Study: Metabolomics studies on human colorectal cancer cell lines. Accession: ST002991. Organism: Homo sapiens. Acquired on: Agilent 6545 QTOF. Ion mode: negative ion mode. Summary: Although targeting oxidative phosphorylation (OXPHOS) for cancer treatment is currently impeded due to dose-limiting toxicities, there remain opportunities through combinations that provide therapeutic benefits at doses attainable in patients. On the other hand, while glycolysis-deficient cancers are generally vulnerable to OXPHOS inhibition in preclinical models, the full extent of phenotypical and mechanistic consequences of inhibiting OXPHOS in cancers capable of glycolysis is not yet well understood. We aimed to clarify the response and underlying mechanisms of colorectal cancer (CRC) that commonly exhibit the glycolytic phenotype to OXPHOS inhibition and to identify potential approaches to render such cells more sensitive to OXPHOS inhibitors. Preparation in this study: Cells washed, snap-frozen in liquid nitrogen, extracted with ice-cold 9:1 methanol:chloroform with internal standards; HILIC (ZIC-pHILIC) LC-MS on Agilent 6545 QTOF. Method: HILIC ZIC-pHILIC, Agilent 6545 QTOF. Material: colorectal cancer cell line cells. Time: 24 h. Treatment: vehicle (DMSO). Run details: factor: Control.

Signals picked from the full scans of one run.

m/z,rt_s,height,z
500.839,1819,5.5e3,1
79.958,1819,5.3e3,-
439.899,1819,5.2e3,-
588.853,1819,5.2e3,1
95.993,1819,4.7e3,-
379.908,1819,4.7e3,-
853.167,1819,4.6e3,1
474.843,1819,4.5e3,-
414.877,1819,4.4e3,-
416.111,1819,4.4e3,-
519.848,1819,4.3e3,1
235.007,1819,4.2e3,-
485.159,1819,4.1e3,-
154.963,1819,4.1e3,-
395.868,1819,4.0e3,-
471.118,1819,3.9e3,1
137.940,1819,3.9e3,-
232.943,1819,3.7e3,-
128.035,1819,3.6e3,-
198.971,1819,3.5e3,-
259.924,1819,3.2e3,-
233.039,1819,3.1e3,-
430.995,1819,3.1e3,-
362.895,1819,3.1e3,-
621.826,1819,3.1e3,-
162.956,1819,3.0e3,-
100.946,1819,3.0e3,-
606.857,1819,2.9e3,-
342.047,1819,2.9e3,-
707.597,1819,2.8e3,-
343.056,1819,2.7e3,-
852.178,1819,2.7e3,-
669.110,1819,2.7e3,-
726.799,1819,2.6e3,-
318.888,1819,2.6e3,-
294.135,1819,2.5e3,-
407.086,1819,2.5e3,-
739.170,1819,2.4e3,-
274.882,1819,2.4e3,-
499.844,1819,2.3e3,-
137.955,1819,2.3e3,-
648.821,1819,2.3e3,-
332.923,1819,2.2e3,-
647.824,1819,2.2e3,-
309.172,1819,2.2e3,-
366.057,1819,2.2e3,-
260.920,1819,2.2e3,-
439.876,1820,1.0e4,-
440.895,1820,1.0e4,1
484.880,1820,9.9e3,1
335.901,1820,9.4e3,-
416.089,1820,8.6e3,-
232.925,1820,8.3e3,-
817.146,1820,7.1e3,1
396.887,1820,6.8e3,-
297.173,1820,6.7e3,-
265.148,1820,6.4e3,-
483.883,1820,6.0e3,-
380.928,1820,5.5e3,-
397.084,1820,5.5e3,-
292.892,1820,5.5e3,-
604.114,1820,5.2e3,-
135.969,1820,5.2e3,-
622.825,1820,4.9e3,1
165.036,1820,4.8e3,-
716.605,1820,4.6e3,2
608.106,1820,4.6e3,2
543.850,1820,4.5e3,-
310.903,1820,4.4e3,-
132.938,1820,4.3e3,-
335.922,1820,4.3e3,-
183.012,1820,4.2e3,-
347.125,1820,3.9e3,-
78.968,1820,3.7e3,-
406.925,1820,3.6e3,-
411.089,1820,3.5e3,-
1007.003,1820,3.3e3,-
191.018,1820,3.2e3,-
561.865,1820,3.1e3,-
136.938,1820,2.9e3,-
578.818,1820,2.7e3,-
207.012,1820,2.7e3,-
517.069,1820,2.6e3,-
426.079,1820,2.4e3,-
1016.135,1820,2.2e3,-
163.051,1820,2.2e3,-
291.183,1820,2.1e3,-
834.164,1820,2.1e3,-
700.803,1820,2.1e3,-
344.041,1821,8.7e3,-
1047.906,1821,8.2e3,1
190.031,1821,7.9e3,-
347.104,1821,6.2e3,-
670.098,1821,5.9e3,1
326.031,1821,5.9e3,-
708.096,1821,5.5e3,2
342.026,1821,5.4e3,-
344.062,1821,4.4e3,-
189.032,1821,4.3e3,-
391.093,1821,4.2e3,-
